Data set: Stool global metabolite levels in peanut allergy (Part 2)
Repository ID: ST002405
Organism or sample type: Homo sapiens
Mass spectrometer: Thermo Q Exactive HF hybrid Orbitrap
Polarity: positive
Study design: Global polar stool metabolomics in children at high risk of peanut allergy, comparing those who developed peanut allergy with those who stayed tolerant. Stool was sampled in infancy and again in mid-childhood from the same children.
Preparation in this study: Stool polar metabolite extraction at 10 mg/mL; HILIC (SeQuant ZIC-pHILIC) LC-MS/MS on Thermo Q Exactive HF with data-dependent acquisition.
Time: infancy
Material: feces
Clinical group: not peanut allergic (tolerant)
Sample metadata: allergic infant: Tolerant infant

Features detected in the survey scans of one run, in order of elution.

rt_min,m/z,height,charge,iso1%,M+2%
3.28,307.165,1.6e5,-,-,-
3.28,505.352,1.6e5,-,-,-
3.28,523.364,1.5e5,-,-,-
3.28,228.123,1.5e5,-,-,-
3.28,328.232,1.4e5,-,-,-
3.28,510.342,1.4e5,-,-,-
3.28,480.330,1.4e5,-,-,-
3.28,481.352,1.3e5,-,-,-
3.28,407.279,1.2e5,-,-,-
3.28,569.312,1.2e5,-,-,-
3.28,451.306,1.1e5,-,-,-
3.28,564.120,9.6e4,-,-,-
3.28,530.368,8.9e4,-,-,-
3.30,474.794,4.7e5,2,44,-
3.30,300.346,4.3e5,-,-,-
3.30,401.264,3.1e5,-,-,-
3.30,423.273,2.9e5,-,-,-
3.30,525.286,2.3e5,-,-,-
3.30,454.392,2.2e5,-,-,-
3.30,236.184,2.1e5,-,-,-
3.30,346.260,1.7e5,-,-,-
3.30,255.159,1.7e5,-,-,-
3.30,406.104,1.7e5,-,-,-
3.30,512.361,1.7e5,-,-,-
3.30,507.367,1.5e5,-,-,-
3.30,171.109,1.3e5,-,-,-
3.30,456.296,1.3e5,-,-,-
3.30,494.348,1.2e5,-,-,-
3.30,311.149,1.2e5,-,-,-
3.30,107.880,1.1e5,-,-,-
3.33,459.281,4.2e5,-,-,-
3.33,783.577,4.2e5,1,67,-
3.33,249.160,3.7e5,-,-,-
3.33,422.312,3.5e5,-,-,-
3.33,800.602,3.5e5,1,65,-
3.33,430.765,3.2e5,-,-,-
3.33,331.249,3.0e5,-,-,-
3.33,408.251,2.9e5,2,40,-
3.33,613.298,2.8e5,-,-,-
3.33,584.857,2.8e5,-,-,-
3.33,379.752,2.4e5,2,61,-
3.33,588.288,2.3e5,-,-,-
3.33,520.116,2.2e5,-,-,-
3.33,282.073,2.2e5,-,-,-
3.33,324.085,2.2e5,-,-,-
3.33,560.326,2.2e5,1,27,-
3.33,451.342,1.8e5,-,-,-
3.33,479.335,1.8e5,-,-,-
3.33,353.231,1.6e5,-,-,-
3.33,489.358,7.5e4,-,-,-
3.33,277.129,7.1e4,-,-,-
3.33,461.328,6.8e4,-,-,-
3.36,422.289,5.0e5,1,27,-
3.36,481.262,4.6e5,-,-,-
3.36,516.300,3.9e5,-,-,-
3.36,437.235,3.9e5,-,-,-
3.36,476.496,3.5e5,-,-,-
3.36,459.277,3.4e5,-,-,-
3.36,282.074,3.1e5,-,-,-
3.36,503.304,3.1e5,-,-,-
3.36,324.082,3.0e5,-,-,-
3.36,89.059,2.7e5,-,-,-
3.36,386.080,2.4e5,-,-,-
3.36,514.376,2.3e5,-,-,-
3.36,415.321,2.3e5,-,-,-
3.36,221.154,2.0e5,-,-,-
3.36,531.310,2.0e5,-,-,-
3.36,233.111,1.9e5,-,-,-
3.36,328.176,1.9e5,-,-,-
3.36,495.331,1.9e5,-,-,-
3.36,860.662,1.7e5,-,-,-
3.36,244.191,1.7e5,-,-,-
3.36,284.206,1.5e5,-,-,-
3.36,484.328,1.4e5,-,-,-
3.36,525.391,1.3e5,-,-,-
3.36,89.060,7.3e4,-,-,-
3.36,393.264,6.9e4,-,-,-
3.36,77.758,6.6e4,-,-,-
3.36,372.274,6.6e4,-,-,-
3.39,454.352,3.9e5,-,-,-
3.39,432.119,3.9e5,-,-,-
3.39,482.350,3.3e5,-,-,-
3.39,257.174,3.2e5,-,-,-
3.39,479.314,2.0e5,-,-,-
3.39,358.244,1.7e5,-,-,-
3.39,431.316,1.4e5,-,-,-
3.39,344.281,1.3e5,-,-,-
3.39,223.154,1.3e5,-,-,-
3.39,409.295,1.3e5,-,-,-
3.39,107.877,1.2e5,-,-,-
3.39,556.385,6.8e4,-,-,-
3.42,301.154,4.6e5,1,32,-
3.42,210.170,4.4e5,-,-,-
3.42,472.277,3.5e5,-,-,-
3.42,314.218,2.8e5,-,-,-
3.42,453.359,2.6e5,-,-,-
3.42,250.112,2.6e5,-,-,-
3.42,277.091,2.5e5,-,-,-
3.42,201.124,2.2e5,-,-,-
3.42,339.269,1.9e5,-,-,-
3.42,798.470,1.5e5,-,-,-
3.42,410.289,1.4e5,-,-,-
3.42,842.497,1.4e5,-,-,-
3.42,427.306,1.3e5,-,-,-
3.42,393.211,7.1e4,-,-,-
3.42,70.695,6.4e4,-,-,-
3.45,428.250,4.1e5,-,-,-
3.45,533.323,4.0e5,-,-,-
3.45,386.292,3.9e5,-,-,-
3.45,257.175,3.4e5,-,-,-
3.45,388.115,2.9e5,-,-,-
3.45,265.154,2.7e5,-,-,-
3.45,392.315,2.7e5,1,22,-
3.45,392.318,2.5e5,1,23,-
3.45,212.128,2.3e5,-,-,-
3.45,388.391,2.2e5,-,-,-
3.45,270.191,2.1e5,-,-,-
3.45,754.441,2.0e5,-,-,-
3.45,417.334,1.9e5,-,-,-
3.45,486.342,1.6e5,-,-,-
3.45,318.145,1.6e5,-,-,-
3.45,710.418,1.6e5,-,-,-
3.45,399.326,1.5e5,-,-,-
3.45,86.097,1.5e5,-,-,-
3.45,397.310,1.5e5,-,-,-
3.45,498.287,1.4e5,-,-,-
3.45,291.196,1.3e5,-,-,-
3.45,329.233,1.3e5,-,-,-
3.45,622.367,1.2e5,-,-,-
3.45,814.584,1.2e5,-,-,-
3.45,403.322,1.1e5,-,-,-
3.45,342.240,8.2e4,-,-,-
3.49,327.201,5.2e5,-,-,-
3.49,362.254,4.5e5,-,-,-
3.49,201.160,4.0e5,-,-,-
3.49,372.261,3.2e5,-,-,-
3.49,813.552,2.9e5,-,-,-
3.49,213.149,2.8e5,-,-,-
3.49,456.367,2.6e5,-,-,-
3.49,239.165,2.2e5,-,-,-
3.49,882.575,2.1e5,-,-,-
3.49,406.296,2.0e5,-,-,-
3.49,801.584,1.8e5,1,32,-
3.49,335.236,1.8e5,-,-,-
3.49,384.223,1.7e5,-,-,-
3.49,876.653,1.7e5,-,-,-
3.49,276.181,1.7e5,-,-,-
3.49,316.223,1.6e5,-,-,-
3.49,262.165,1.6e5,-,-,-
3.49,131.118,1.2e5,-,-,-
3.49,387.252,1.2e5,-,-,-
3.49,318.182,9.2e4,-,-,-
3.52,896.555,3.6e5,-,-,-
3.52,180.102,3.1e5,-,-,-
3.52,405.264,2.7e5,1,30,-
3.52,653.475,2.5e5,1,56,-
3.52,263.143,2.2e5,-,-,-
3.52,386.288,2.1e5,-,-,-
3.52,398.290,2.0e5,-,-,-
3.52,578.338,1.5e5,-,-,-
3.52,305.232,1.5e5,-,-,-
3.52,430.319,1.4e5,-,-,-
3.52,245.154,1.4e5,-,-,-
3.52,384.275,1.4e5,-,-,-
3.52,430.315,1.4e5,-,-,-
3.52,77.943,1.1e5,-,-,-
3.52,86.362,1.1e5,-,-,-
3.52,184.478,1.0e5,-,-,-
3.52,96.224,8.9e4,-,-,-
3.52,335.161,7.1e4,-,-,-
3.55,319.166,4.8e5,-,-,-
3.55,301.155,4.5e5,-,-,-
3.55,425.291,3.1e5,-,-,-
3.55,748.411,2.8e5,-,-,-
3.55,336.217,2.5e5,-,-,-
3.55,458.312,2.5e5,-,-,-
3.55,892.648,2.4e5,1,76,-
3.55,317.149,1.9e5,-,-,-
3.55,797.555,1.9e5,-,-,-
3.55,466.316,1.8e5,-,-,-
3.55,601.265,1.8e5,-,-,-
3.55,343.212,1.6e5,-,-,-
3.55,421.258,1.6e5,-,-,-
3.55,428.300,1.6e5,-,-,-
3.55,878.670,1.4e5,-,-,-
3.55,307.191,1.4e5,-,-,-
3.55,500.357,1.4e5,-,-,-
3.55,364.270,1.4e5,-,-,-
3.55,439.270,1.3e5,-,-,-
3.55,360.239,1.3e5,-,-,-
3.55,666.392,1.2e5,-,-,-
3.55,328.249,1.1e5,-,-,-
3.55,480.278,1.1e5,-,-,-
3.55,431.319,9.5e4,-,-,-
3.58,314.269,4.7e5,1,15,-
3.58,400.270,4.4e5,1,27,-
3.58,444.295,4.2e5,-,-,-
3.58,338.233,4.1e5,-,-,-
3.58,416.303,3.4e5,-,-,-
3.58,311.222,3.2e5,-,-,-
